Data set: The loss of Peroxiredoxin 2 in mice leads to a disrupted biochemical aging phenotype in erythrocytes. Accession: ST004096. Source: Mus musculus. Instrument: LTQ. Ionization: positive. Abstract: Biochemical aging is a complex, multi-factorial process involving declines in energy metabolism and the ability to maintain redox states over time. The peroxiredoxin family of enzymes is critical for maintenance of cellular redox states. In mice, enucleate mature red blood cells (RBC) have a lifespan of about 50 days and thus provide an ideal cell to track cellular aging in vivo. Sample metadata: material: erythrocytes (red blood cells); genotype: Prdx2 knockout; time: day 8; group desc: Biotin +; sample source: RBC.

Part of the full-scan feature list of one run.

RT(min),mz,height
6.35,480.6,9.6e3
6.35,225.1,3.1e4
6.35,286.1,2.8e4
6.35,227.1,2.5e4
6.35,258.1,2.4e4
6.35,274.1,2.1e4
6.35,317.0,1.8e4
6.35,362.0,1.2e4
6.35,535.8,1.1e4
6.36,202.0,7.0e4
6.36,211.0,4.1e4
6.36,299.0,3.4e4
6.36,283.2,2.9e4
6.36,243.1,2.7e4
6.36,262.0,2.4e4
6.36,248.1,2.2e4
6.36,368.4,2.1e4
6.36,250.1,1.7e4
6.36,341.2,1.6e4
6.36,346.0,1.1e4
6.36,389.5,1.0e4
6.36,347.8,1.0e4
6.37,124.2,7.5e4
6.37,217.1,4.2e4
6.37,336.2,3.5e4
6.37,188.0,3.4e4
6.37,230.1,2.7e4
6.37,313.2,2.1e4
6.37,339.0,1.6e4
6.37,200.0,6.6e4
6.37,136.2,6.2e4
6.37,229.1,5.7e4
6.37,295.1,3.8e4
6.37,298.0,3.3e4
6.37,256.2,3.0e4
6.37,214.1,2.8e4
6.37,267.1,2.7e4
6.37,363.8,2.5e4
6.37,146.2,2.2e4
6.37,356.2,1.8e4
6.37,238.1,1.8e4
6.37,540.2,1.5e4
6.37,556.5,1.2e4
6.37,517.3,9.9e3
6.38,184.1,7.3e4
6.38,192.0,3.8e4
6.38,285.1,2.8e4
6.38,253.1,2.2e4
6.38,303.1,1.9e4
6.38,321.2,1.8e4
6.38,327.3,1.6e4
6.38,142.2,1.5e4
6.38,351.0,1.0e4
6.39,412.6,3.8e4
6.39,193.2,3.6e4
6.39,309.0,3.0e4
6.39,216.1,2.1e4
6.39,311.0,1.6e4
6.39,333.3,1.5e4
6.39,357.2,1.0e4
6.39,418.3,9.9e3
6.39,526.2,3.8e4
6.39,374.1,1.1e4
6.39,371.2,9.9e3
6.40,183.1,4.9e4
6.40,245.1,3.8e4
6.40,255.1,3.3e4
6.40,162.1,3.3e4
6.40,222.0,2.7e4
6.40,241.1,2.7e4
6.40,159.1,2.5e4
6.40,322.2,1.9e4
6.40,276.3,1.4e4
6.40,467.8,1.1e4
6.40,291.1,1.0e4
6.40,451.1,9.8e3
6.41,193.9,8.4e4
6.41,170.1,4.5e4
6.41,368.3,1.6e4
6.41,360.2,1.3e4
6.41,134.2,2.5e4
6.41,328.2,1.4e4
6.41,365.0,9.9e3
6.42,190.1,2.4e4
6.42,160.1,2.2e4
6.42,310.0,2.1e4
6.42,316.0,1.7e4
6.42,345.5,9.7e3
6.43,411.9,6.9e4
6.43,127.2,4.8e4
6.43,156.2,2.3e4
6.43,804.7,2.1e4
6.43,140.2,1.8e4
6.43,338.7,1.6e4
6.43,375.4,2.8e4
6.43,312.0,2.2e4
6.45,482.8,2.6e4
6.45,496.8,1.5e4
6.45,413.1,1.3e4
6.46,353.7,2.0e4
6.47,606.9,1.2e4
6.49,111.2,1.1e4
6.50,128.2,1.7e4
6.52,393.4,1.5e4
6.53,259.8,5.1e4
6.54,410.1,2.1e4
6.54,327.1,1.1e4
6.54,123.1,8.5e4
6.54,143.2,3.1e4
6.54,118.2,1.8e4
6.54,126.2,1.4e4
6.55,409.2,1.4e4
6.56,336.2,1.3e4
6.56,337.9,1.3e4
6.57,323.6,2.2e4
6.58,805.6,3.2e4
6.58,410.7,2.6e4
6.60,370.4,2.3e4
6.62,804.9,1.4e4
6.64,419.2,1.3e4
6.65,408.5,1.0e4
6.68,105.1,5.6e4
6.68,115.2,4.1e4
6.68,137.1,3.6e4
6.68,131.1,3.6e4
6.68,116.2,3.4e4
6.68,139.1,3.1e4
6.68,145.1,3.0e4
6.68,138.2,2.8e4
6.68,117.1,2.8e4
6.68,120.2,2.6e4
6.68,106.2,2.6e4
6.68,132.2,2.2e4
6.68,144.2,2.1e4
6.68,113.2,2.1e4
6.68,125.2,1.7e4
6.68,122.2,1.7e4
6.68,112.2,1.1e4
6.69,409.1,1.3e4
6.78,411.6,2.4e4
6.80,310.9,9.9e3
6.81,410.8,2.0e4
6.81,805.8,1.2e4
6.85,805.1,1.2e4
6.85,411.8,2.2e4
6.89,336.3,1.5e4
6.93,411.5,2.4e4
6.93,805.4,1.3e4
6.93,410.4,1.2e4
7.17,130.2,2.8e4
7.17,409.8,1.1e4
7.18,116.1,2.1e4
7.18,128.2,1.3e4
7.18,126.2,1.3e4
7.18,144.2,1.2e4
7.19,412.0,1.1e4
7.19,411.1,2.2e4
7.32,410.2,1.0e4
7.41,394.5,7.3e4
7.45,410.9,1.8e4
